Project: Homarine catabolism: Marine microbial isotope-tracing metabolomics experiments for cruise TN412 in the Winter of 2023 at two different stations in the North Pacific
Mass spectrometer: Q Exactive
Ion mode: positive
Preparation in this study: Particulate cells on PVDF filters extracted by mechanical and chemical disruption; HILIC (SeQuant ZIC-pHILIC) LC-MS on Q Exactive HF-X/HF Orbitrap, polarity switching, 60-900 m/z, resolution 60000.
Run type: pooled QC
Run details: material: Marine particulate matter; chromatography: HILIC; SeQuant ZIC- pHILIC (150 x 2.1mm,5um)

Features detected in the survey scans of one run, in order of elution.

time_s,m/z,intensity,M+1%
391,310.311,4.1e4,-
391,289.041,3.5e4,-
391,105.070,3.5e4,-
392,112.062,3.5e4,-
393,140.107,5.1e4,-
394,311.021,7.3e4,-
394,398.374,4.2e4,-
394,112.175,4.1e4,-
394,424.263,3.3e4,-
394,91.042,3.2e4,-
395,101.071,2.4e5,-
395,102.067,1.3e5,-
395,89.072,1.1e5,-
395,139.098,9.3e4,-
395,114.067,8.7e4,-
395,99.092,5.6e4,-
395,103.051,5.2e4,-
395,69.045,5.0e4,-
395,100.051,4.0e4,-
395,87.092,3.8e4,-
395,91.051,3.7e4,-
395,148.087,3.4e4,-
396,163.076,3.2e4,-
397,122.072,3.2e5,-
397,85.077,2.9e5,-
397,97.077,2.8e5,-
397,118.123,2.7e5,-
397,137.082,2.5e5,-
397,140.082,1.9e5,-
397,103.087,1.8e5,-
397,136.087,1.2e5,-
397,151.098,1.2e5,-
397,149.082,9.7e4,-
397,111.092,7.6e4,-
397,163.098,7.2e4,-
397,152.082,6.7e4,-
397,96.056,6.5e4,-
397,153.077,6.5e4,-
397,164.093,6.3e4,-
397,123.067,5.9e4,-
397,107.061,3.2e4,-
398,315.301,6.2e4,-
398,253.924,3.2e4,-
399,96.089,3.2e5,-
399,340.349,3.8e4,-
401,67.042,3.4e4,-
401,282.030,3.1e4,-
402,130.159,2.0e5,-
402,142.086,8.7e4,-
402,259.148,3.9e4,-
404,200.049,7.6e4,-
404,112.051,5.7e4,-
404,275.075,5.6e4,-
404,199.169,4.5e4,-
404,260.161,3.2e4,-
404,103.055,8.6e4,-
404,365.207,3.5e4,-
405,61.040,3.3e5,-
405,218.139,6.9e4,-
405,256.166,6.8e4,-
406,121.078,5.3e4,-
406,98.061,3.7e4,-
407,112.421,3.8e4,-
408,128.071,3.2e4,-
409,128.131,1.2e5,-
409,112.051,6.9e4,-
409,136.022,6.2e4,-
409,127.125,3.4e4,-
410,167.083,3.7e4,-
411,174.137,1.7e5,-
411,210.050,3.9e4,-
412,220.118,5.4e4,-
412,313.996,4.7e4,-
413,61.040,3.1e5,-
415,186.113,5.9e4,-
416,225.207,1.4e5,-
417,362.023,5.2e4,-
417,160.097,3.3e4,-
419,399.109,4.0e4,-
420,187.058,3.4e4,-
421,188.092,6.3e4,-
422,355.368,3.2e4,-
424,112.051,1.3e5,-
424,256.059,4.6e4,-
427,173.129,2.9e5,11
427,155.082,5.8e4,-
428,140.959,4.2e4,-
428,94.046,1.7e5,-
431,96.089,3.1e5,-
432,138.043,1.8e5,-
433,330.060,5.4e4,-
433,82.538,5.2e4,-
434,113.110,1.6e5,-
434,150.078,1.6e5,-
434,175.002,4.1e4,-
435,338.056,5.5e4,-
435,204.079,4.4e4,-
435,112.175,3.9e4,-
436,165.068,4.3e4,-
438,138.049,1.8e5,-
